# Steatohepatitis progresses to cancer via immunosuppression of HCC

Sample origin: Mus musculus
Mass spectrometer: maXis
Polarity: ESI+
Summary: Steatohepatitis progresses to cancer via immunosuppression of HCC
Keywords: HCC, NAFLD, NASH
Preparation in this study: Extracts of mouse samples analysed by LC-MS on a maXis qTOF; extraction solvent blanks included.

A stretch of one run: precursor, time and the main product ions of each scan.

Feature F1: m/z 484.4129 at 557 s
115.0763 37
133.0940 40
177.0576 39
184.9539 41
192.0645 34
196.1393 72
208.1367 113
208.9205 44
219.0987 32
262.1022 35
299.1399 40
342.1832 34
376.3121 45
414.7195 35
437.7409 41
449.3121 44
463.7324 41
470.3655 41
481.2578 67
481.3258 35
482.3973 202
484.4157 999

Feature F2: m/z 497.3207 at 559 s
95.0870 122
97.1042 278
98.9841 217
116.0563 133
140.0736 111
155.0086 999
165.0838 168
173.0227 480
220.0096 137
229.0479 907
229.1550 107
303.1576 126
331.2021 160
342.3073 103
355.3183 122
365.2655 118
405.2745 107
419.0755 107
423.2921 179
438.3308 175
495.2839 130
497.3167 568

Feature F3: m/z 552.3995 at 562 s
93.0706 73
95.0845 73
129.0698 76
142.0225 110
147.1154 96
173.0213 73
184.0731 383
185.0746 94
187.1535 126
245.0266 80
302.1327 76
369.3347 349
370.3400 124
449.3044 76
476.2201 78
501.3095 78
523.7779 115
528.0121 117
537.4990 101
549.3512 142
550.4196 103
552.4036 999

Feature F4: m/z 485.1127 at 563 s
122.0634 66
123.1213 130
135.0803 89
151.0083 81
189.1690 125
195.1020 84
301.0388 84
307.0985 84
311.1930 94
314.2112 74
331.2105 86
415.2080 97
432.7422 71
435.7881 69
441.2336 79
477.0439 94
482.3126 84
482.3592 135
482.3987 239
483.3196 89
483.3987 193
485.1103 999

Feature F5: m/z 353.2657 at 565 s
83.0509 55
85.1032 66
90.9728 55
95.0885 107
147.0789 79
154.9924 93
184.0736 164
223.0493 55
256.2594 71
264.2673 71
284.2411 82
294.2871 66
305.9639 88
308.2479 71
313.2769 60
332.2235 82
335.2961 88
343.2871 71
350.7594 77
351.2599 186
351.7653 93
353.2633 999

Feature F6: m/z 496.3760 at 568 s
109.0988 67
128.0618 100
142.0322 89
155.0089 264
193.2004 65
229.0441 231
281.1839 69
322.3500 152
341.8939 71
371.2389 90
380.7716 117
423.2937 81
446.3058 85
453.3358 441
454.3496 85
457.3672 77
476.3528 92
477.3980 104
478.3635 175
479.3776 79
494.3605 337
496.3717 999

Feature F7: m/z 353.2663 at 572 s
95.0823 67
112.0295 55
122.1288 48
146.9824 41
159.1273 44
171.1977 51
184.0726 262
217.0778 52
219.9923 41
231.0558 34
231.2123 41
240.1486 48
241.1134 48
263.2449 52
264.2773 47
324.6611 40
332.2261 36
343.2831 139
351.2570 36
351.2872 66
351.3152 36
353.2654 999

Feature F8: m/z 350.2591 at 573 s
85.1009 102
86.9727 90
95.0859 112
112.0279 93
126.0171 93
149.0139 237
184.0743 118
186.0755 77
204.0753 80
224.0589 74
233.1191 99
253.1290 115
287.1133 77
295.1485 77
295.2123 115
309.6942 99
313.2097 86
331.2183 535
332.2186 93
334.2809 74
336.7639 118
350.2603 999

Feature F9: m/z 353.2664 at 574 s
95.0155 65
125.0071 43
158.9963 42
184.0755 133
239.1802 53
264.2662 47
265.2712 40
296.1978 42
297.1955 40
307.2363 40
308.9072 58
311.1579 62
334.2480 53
337.1727 53
343.2791 60
349.1335 47
350.7694 40
351.2242 85
351.2527 53
351.2886 122
351.7612 72
353.2636 999

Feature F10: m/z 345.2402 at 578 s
81.0678 105
85.1036 138
166.9570 51
184.0979 75
188.0557 87
206.9699 75
216.1145 57
233.0576 75
235.0574 93
243.0936 63
280.9178 96
299.2577 57
308.1810 96
313.2043 57
317.1958 48
323.1393 60
336.2570 123
345.2416 999

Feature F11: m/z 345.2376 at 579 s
95.0847 86
119.0161 69
119.0846 43
123.1025 54
149.0121 41
149.0957 60
177.0925 65
183.1763 54
184.0665 93
186.9696 28
239.2305 32
261.0390 50
267.9972 37
296.1948 41
322.2055 37
324.2121 47
324.7333 60
326.3201 39
327.2560 63
343.1974 65
345.2375 999

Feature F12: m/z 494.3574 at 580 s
91.0454 86
116.0735 106
127.0225 89
127.1466 86
173.0242 83
179.1431 101
205.2003 96
239.1422 86
322.3477 299
323.3494 104
340.2803 86
340.3574 192
364.1896 89
407.2156 129
423.2844 119
453.3229 94
474.3665 94
475.3744 167
476.3558 99
477.3987 121
492.1718 94
494.3587 999

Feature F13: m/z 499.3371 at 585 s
140.0703 42
141.0701 14
178.9988 15
214.9694 27
229.0336 15
255.2031 15
285.2762 16
313.2116 15
315.1458 19
323.2089 14
334.2681 14
405.2588 16
409.7906 15
441.2201 33
443.4432 21
459.8065 17
478.3661 17
496.3777 38
497.2730 53
497.3568 60
497.4247 26
499.3367 999

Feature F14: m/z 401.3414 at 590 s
83.0817 91
97.0630 116
109.0660 105
109.0909 97
157.1018 68
161.1328 79
176.0347 88
195.0650 88
195.1456 71
221.1528 74
224.0260 74
249.1438 79
317.2056 94
344.6924 71
359.2033 79
359.2410 77
374.8549 82
383.3325 114
384.3287 71
399.2765 94
399.3172 82
401.3397 999

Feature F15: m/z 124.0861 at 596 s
101.3442 49
124.0883 999

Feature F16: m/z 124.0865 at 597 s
116.9714 60
124.0852 999

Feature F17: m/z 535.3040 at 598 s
111.1058 60
125.0007 141
175.1311 72
184.1673 65
205.1192 67
241.9381 65
251.1662 58
252.0880 69
282.2773 123
371.2700 69
378.1529 65
378.8025 67
392.7584 60
441.3807 81
452.1151 90
458.2845 63
467.2366 63
496.6786 72
501.1887 74
517.0524 60
533.3875 69
535.2997 999

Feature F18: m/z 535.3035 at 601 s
128.0741 48
150.1293 56
178.0274 57
222.0286 50
237.1135 61
249.1520 81
277.1477 50
324.0593 59
339.2161 47
363.2598 50
395.1062 47
415.1565 56
416.2753 70
453.2543 47
455.1592 47
487.6953 61
489.3015 59
491.3331 59
532.3687 84
533.2665 56
533.3790 122
535.3031 999

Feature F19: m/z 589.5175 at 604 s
86.0958 254
184.0730 170
216.1531 134
223.0707 152
223.1833 138
251.2114 138
289.1433 147
294.2522 219
300.1547 129
419.3815 210
446.2906 161
491.4086 143
517.7555 143
537.7508 138
571.4903 236
579.8430 165
586.2462 134
586.3870 129
587.4254 236
587.4786 187
587.5118 152
589.5156 999

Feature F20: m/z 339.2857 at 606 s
173.8762 90
191.0047 94
207.1044 87
209.0823 101
210.2187 97
302.0305 90
319.2232 79
333.2159 87
337.2316 151
337.2696 54
339.2886 999

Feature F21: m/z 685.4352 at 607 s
115.0366 51
119.0819 51
135.0857 51
135.1131 51
217.1353 86
223.1369 90
231.1624 53
269.0782 53
279.2239 61
308.1982 57
340.1850 66
344.1806 61
345.2521 62
387.2191 90
398.1593 64
520.5081 94
529.4169 92
567.3870 68
625.5307 61
670.3933 53
682.5148 53
685.4321 999

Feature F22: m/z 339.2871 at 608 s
95.0859 61
109.0987 46
171.9632 46
177.1287 50
199.0607 63
203.0339 72
209.0886 76
223.1491 46
232.0341 39
254.1488 48
280.2406 63
283.1272 46
287.1576 63
300.2307 50
308.2120 74
314.2438 39
316.6652 69
330.2651 67
337.1112 52
337.1656 76
337.2664 150
339.2891 999

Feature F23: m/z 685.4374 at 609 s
86.0982 83
168.0689 56
204.0841 139
262.2091 65
264.2730 123
282.2712 58
333.1377 60
369.2025 79
371.7656 87
376.2271 73
387.2350 69
455.2846 65
507.3407 58
530.4112 81
555.4677 90
572.1353 62
682.4465 71
682.4950 67
683.4170 140
683.4677 135
683.4963 125
685.4293 999

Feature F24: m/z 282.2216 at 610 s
83.0863 66
134.0957 101
135.0907 50
144.1358 43
162.1250 43
165.1617 45
193.1627 37
196.1193 66
210.1290 72
214.9970 47
221.9771 70
222.0813 45
240.1049 49
242.2485 45
243.2501 41
245.2266 23
246.2332 33
249.8864 31
258.9920 43
265.2477 27
280.2439 74
282.2203 999

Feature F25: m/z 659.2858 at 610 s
120.0787 31
169.1134 46
217.1161 41
246.1232 36
308.2214 34
345.2075 99
363.2306 76
383.7667 32
411.3414 33
416.7562 37
439.2076 54
500.4419 34
546.3423 37
583.3839 37
602.5268 38
608.4417 34
640.4725 37
656.4609 55
656.5009 92
657.4772 212
657.5317 154
659.2881 999

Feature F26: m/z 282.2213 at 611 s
114.0905 100
134.0982 114
186.1570 86
221.1374 62
241.8607 48
254.1365 145
257.0927 69
259.1009 55
262.1572 76
271.0643 107
273.0950 86
282.2192 999

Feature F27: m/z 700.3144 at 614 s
184.0730 114
659.2866 999
660.2922 395
661.2951 47
677.2977 20

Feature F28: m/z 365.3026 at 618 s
86.0973 42
91.9569 31
147.1146 26
149.0054 27
170.0198 29
191.0318 26
197.0052 32
217.1332 49
223.1004 27
267.0696 31
299.2159 35
309.1551 26
318.1899 47
325.3110 42
344.2217 29
344.2485 32
348.2102 40
354.2102 38
363.1815 35
363.2260 71
363.3044 121
365.3021 999

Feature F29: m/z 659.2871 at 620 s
111.1149 30
135.1162 40
151.1488 30
153.1607 22
165.1638 26
247.2415 120
247.3089 31
265.2539 93
266.2558 22
311.2944 999
312.2969 159
313.3016 54
329.3066 94
330.3115 23
623.5070 26
639.3129 22
639.4574 24
656.4663 26
656.5035 34
657.4595 45
657.5397 77
659.2882 458

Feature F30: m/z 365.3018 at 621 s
91.0370 62
95.0878 75
139.1513 91
171.0235 75
191.0390 81
200.1412 115
221.9883 75
251.0579 56
252.1856 66
265.2474 78
267.0895 66
274.2279 94
300.1229 97
303.2967 81
307.0953 59
325.1992 78
335.1555 109
335.2668 72
343.2844 106
348.2784 75
363.2899 119
365.2968 999

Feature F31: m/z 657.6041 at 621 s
86.0939 48
135.1169 67
139.1293 42
163.1529 65
219.0150 58
247.2443 115
248.2406 42
265.2487 206
296.2625 42
311.2968 999
312.2974 228
329.2943 61
339.3040 40
376.2509 44
382.2036 44
443.4245 47
581.1993 40
636.1745 42
637.2930 46
637.3192 51
654.4850 54
655.4867 299

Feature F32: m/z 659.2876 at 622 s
126.0215 43
211.1389 38
215.1517 33
247.2411 35
265.0596 36
265.2531 76
311.2940 409
312.2934 130
329.3065 35
331.2122 36
337.8856 37
365.1513 36
555.3975 35
639.4418 44
655.4479 49
655.4960 91
655.5447 37
656.4797 102
656.7733 34
657.4676 148
657.5413 134
659.2894 999

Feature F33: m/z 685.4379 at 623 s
203.0361 41
204.0891 46
223.1290 37
245.1514 33
252.2635 39
264.2689 37
278.0255 37
278.1320 38
317.2480 36
324.2581 34
425.7606 35
475.3834 36
499.3114 39
535.9189 38
542.8055 42
637.4991 37
682.4189 59
682.5278 66
682.5873 35
683.4713 91
683.5598 79
685.4310 999

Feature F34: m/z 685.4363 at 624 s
83.0827 46
150.1348 46
206.9042 47
216.0852 45
217.1227 49
243.1081 46
264.2704 57
265.2711 52
279.2351 66
283.1796 59
283.2754 45
345.1466 73
365.3010 60
408.7696 45
531.4639 53
617.3658 49
636.4941 52
682.5064 91
683.3832 78
683.4839 69
683.5652 45
685.4384 999

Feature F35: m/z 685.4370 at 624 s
97.0611 53
125.1314 38
133.0639 54
135.1116 44
184.0826 89
249.1653 53
261.1671 39
264.2677 44
329.2475 37
336.3186 38
342.2316 42
351.2776 44
364.2673 47
423.9031 40
453.2743 38
638.5297 48
682.4848 67
682.5408 83
683.4135 53
683.4755 113
683.5211 82
685.4313 999

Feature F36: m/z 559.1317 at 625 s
133.1027 40
140.0670 45
180.9561 35
197.0791 221
207.0538 38
226.0502 43
241.0728 33
252.8761 35
301.1455 33
335.1905 33
362.2075 42
363.2527 39
381.2861 42
387.2861 38
423.1822 42
489.5958 43
539.3642 53
556.0492 40
556.5043 37
557.3862 97
557.4531 120
559.1291 999

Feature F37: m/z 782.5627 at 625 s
126.0224 334
184.0759 329
255.1720 110
262.0495 96
300.1379 96
337.2593 155
355.2629 101
381.3005 141
390.3358 87
462.2670 440
480.2734 999
481.2790 245
482.3097 87
496.2690 94
498.2876 155
618.4617 106
779.4803 143
779.5175 92
780.4442 120
780.5213 113
780.5715 92
782.5635 89

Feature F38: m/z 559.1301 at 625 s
131.0834 34
179.1943 33
182.0608 32
189.1570 26
197.0807 131
227.0406 27
249.9861 31
300.0575 31
301.0505 26
315.0930 28
319.2589 34
365.2755 29
373.0994 70
373.2808 29
373.3116 29
378.2704 35
506.2414 33
556.4239 76
557.2990 28
557.3738 113
557.4536 37
559.1283 999

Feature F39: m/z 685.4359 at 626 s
100.0740 61
115.0527 61
152.1106 82
184.0637 57
197.0099 61
197.1223 78
218.1235 66
220.0412 59
249.1252 66
264.2683 87
416.4064 59
499.6984 66
506.3380 63
582.3940 72
620.5450 61
634.5161 106
639.4337 57
682.4762 74
683.4333 76
683.4777 63
683.5671 76
685.4390 999

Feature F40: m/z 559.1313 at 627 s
112.0328 32
119.0829 25
131.0863 28
145.1009 26
149.1312 26
194.0892 23
197.0827 86
207.0303 27
227.0390 44
279.2318 66
301.0793 27
309.9382 28
357.0713 36
479.2130 28
499.3009 23
556.4020 58
556.4440 32
557.3383 41
557.3891 138
557.4557 64
557.5151 40
559.1276 999

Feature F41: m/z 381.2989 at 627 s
95.0878 44
107.0473 39
155.0357 49
162.9906 68
167.0325 59
174.9859 88
176.9847 49
185.0128 63
189.0003 93
198.9998 61
205.0177 91
237.1270 41
243.0624 51
321.1271 40
339.1865 66
339.2293 43
357.1901 404
358.1950 60
359.1946 121
362.8296 59
379.2823 49
381.2970 999

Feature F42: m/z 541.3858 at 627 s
177.1665 66
189.0904 66
220.1786 62
223.0600 103
224.0584 92
224.1074 74
225.0599 80
240.1938 62
246.1596 66
262.1158 66
279.2344 66
283.2872 62
318.2240 101
337.1295 62
357.0659 103
371.1021 92
526.3965 62
538.4007 92
538.5294 70
539.3697 271
539.4033 129
541.3858 999

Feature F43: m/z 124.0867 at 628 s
113.9604 72
124.0871 999

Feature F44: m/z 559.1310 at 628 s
179.0649 45
187.0573 53
197.0798 199
209.0291 61
229.1063 48
251.1974 53
264.1964 47
300.0638 62
301.0682 61
334.9141 58
357.0713 96
373.1039 70
462.3639 48
484.3695 59
539.3699 90
541.3724 47
555.3413 56
556.3725 62
556.4465 103
557.3870 400
557.4610 223
559.1303 999

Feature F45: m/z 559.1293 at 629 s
123.1198 65
135.0533 36
149.1196 36
163.1462 37
175.1450 108
192.0723 36
224.0629 65
247.1436 40
253.2147 47
299.0791 47
374.0660 39
377.3286 44
401.3443 46
438.7168 43
464.4085 39
507.4583 39
539.4565 37
541.4406 43
556.4920 57
557.3765 304
557.4579 201
559.1328 999

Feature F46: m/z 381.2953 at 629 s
88.1088 120
97.0681 96
139.0102 135
181.0482 117
181.0855 96
185.0082 138
187.0046 142
189.0078 287
190.9978 166
199.0065 128
203.0208 251
206.0167 106
211.0774 177
213.0467 103
227.0637 103
228.1341 96
286.1468 117
339.1859 592
341.1780 138
357.1934 833
359.1870 344
381.2967 999

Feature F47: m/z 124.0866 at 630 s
123.0488 28
123.0914 140
124.0403 375
124.0864 999

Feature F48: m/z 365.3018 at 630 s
149.0232 75
151.0912 99
169.0061 89
173.1172 133
185.0014 75
188.0524 75
213.1618 61
236.9929 82
278.1212 61
296.8983 89
321.2027 78
339.2090 89
340.2257 44
344.2055 75
345.1667 75
353.1614 92
362.9446 112
363.1823 157
363.2802 361
363.3277 72
365.2982 999

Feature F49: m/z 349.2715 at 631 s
213.0588 26
264.2762 21
288.1544 44
331.2211 42
332.2490 13
333.2743 27
347.0916 24
347.2539 231
349.2729 999

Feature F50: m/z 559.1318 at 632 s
81.0668 52
130.9775 92
145.0966 63
190.1081 57
224.0589 86
249.1116 55
263.2335 57
301.0638 61
317.2461 52
367.3300 75
373.2842 75
387.3220 59
390.7718 65
400.3641 50
403.2847 65
445.4059 50
539.3604 55
540.4706 78
556.4702 80
557.3738 185
557.4351 220
559.1293 999

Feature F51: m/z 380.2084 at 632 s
87.0736 238
110.9770 206
132.9973 238
158.9942 333
166.9848 230
171.0082 214
174.9898 587
185.1951 214
189.0047 500
190.9991 380
195.0679 206
203.0202 516
206.0554 222
217.0357 238
269.1405 222
281.1836 254
340.1908 396
341.1471 246
341.1777 531
357.1970 999
358.1877 262
378.2913 468

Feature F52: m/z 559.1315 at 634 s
121.1024 87
161.1378 103
193.1205 119
197.0811 191
209.0130 93
227.0536 87
257.1879 87
310.3096 82
369.3179 82
373.0906 82
407.3346 90
425.3586 98
539.4247 125
539.4675 127
541.3867 164
549.8876 85
555.6533 101
556.3979 114
557.3803 233
557.4009 244
557.4600 400
559.1350 999

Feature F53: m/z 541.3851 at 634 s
127.0779 98
179.1795 105
186.0542 98
193.0859 95
195.0929 95
205.1752 102
241.1523 140
245.1561 158
252.1445 119
257.1500 119
259.1261 95
260.1275 95
318.2146 95
319.2209 98
373.0900 109
453.0803 116
507.3484 98
525.3982 144
537.9661 105
538.3503 144
539.3757 568
541.3833 999

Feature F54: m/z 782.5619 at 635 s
85.0644 94
126.0206 667
184.0730 293
205.1233 102
227.1506 133
241.1544 115
337.2538 97
338.2556 207
355.2634 248
373.2775 99
462.2704 330
463.2753 110
469.3638 94
480.2750 999
481.2749 115
482.2779 120
486.2686 212
498.2782 416
779.5184 105
780.4468 120
780.5544 102
780.5968 133

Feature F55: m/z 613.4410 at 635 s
111.1191 61
121.1015 71
189.1562 46
192.1063 57
206.1990 45
245.1499 74
275.1361 52
280.2321 71
341.2490 84
355.2687 48
399.3575 52
557.4671 49
570.3317 52
593.3942 48
593.4374 52
596.4275 54
597.4623 75
610.4019 54
611.2516 52
611.4282 290
611.4976 674
613.4443 999

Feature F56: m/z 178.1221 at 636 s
119.0524 225
129.9602 111
158.9658 64
178.1245 999

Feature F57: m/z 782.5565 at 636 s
86.0929 146
125.1141 90
126.0220 819
173.1384 172
184.0744 220
187.1499 154
208.0643 164
257.2052 93
295.2387 106
337.2484 384
338.2534 270
355.2612 106
381.3036 180
459.3347 106
462.2688 424
480.2740 999
481.2748 212
482.2884 257
498.2877 98
707.4855 135
780.5361 103
780.5638 151

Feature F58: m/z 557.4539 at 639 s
107.0861 150
223.0648 111
268.1408 111
275.1952 104
277.2185 127
296.1691 119
299.2416 215
308.2692 127
335.2775 115
347.2845 108
355.0702 150
491.3330 115
515.2866 115
539.4462 200
549.4648 131
553.7957 108
554.5529 104
555.3287 154
555.3732 154
555.4094 280
555.4343 296
557.4552 999

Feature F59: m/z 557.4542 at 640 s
95.0817 125
161.1285 105
168.1089 82
197.0857 135
223.2035 79
280.2439 112
291.2307 89
298.2548 115
309.2257 82
337.2097 95
339.2370 102
371.0861 82
387.3270 92
391.7383 87
449.3665 245
521.4451 89
523.2846 84
539.4505 82
540.4450 112
555.3953 225
555.4674 87
557.4578 999

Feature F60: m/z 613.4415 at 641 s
127.1209 56
138.0607 77
233.1559 54
275.1924 97
299.0966 56
307.2728 64
327.1789 54
334.2396 95
335.2185 54
362.1923 54
450.4073 68
451.1355 68
474.7251 54
529.0854 60
557.3573 58
578.4200 62
595.4019 95
610.3087 77
610.4761 93
611.4346 496
611.5007 459
613.4434 999
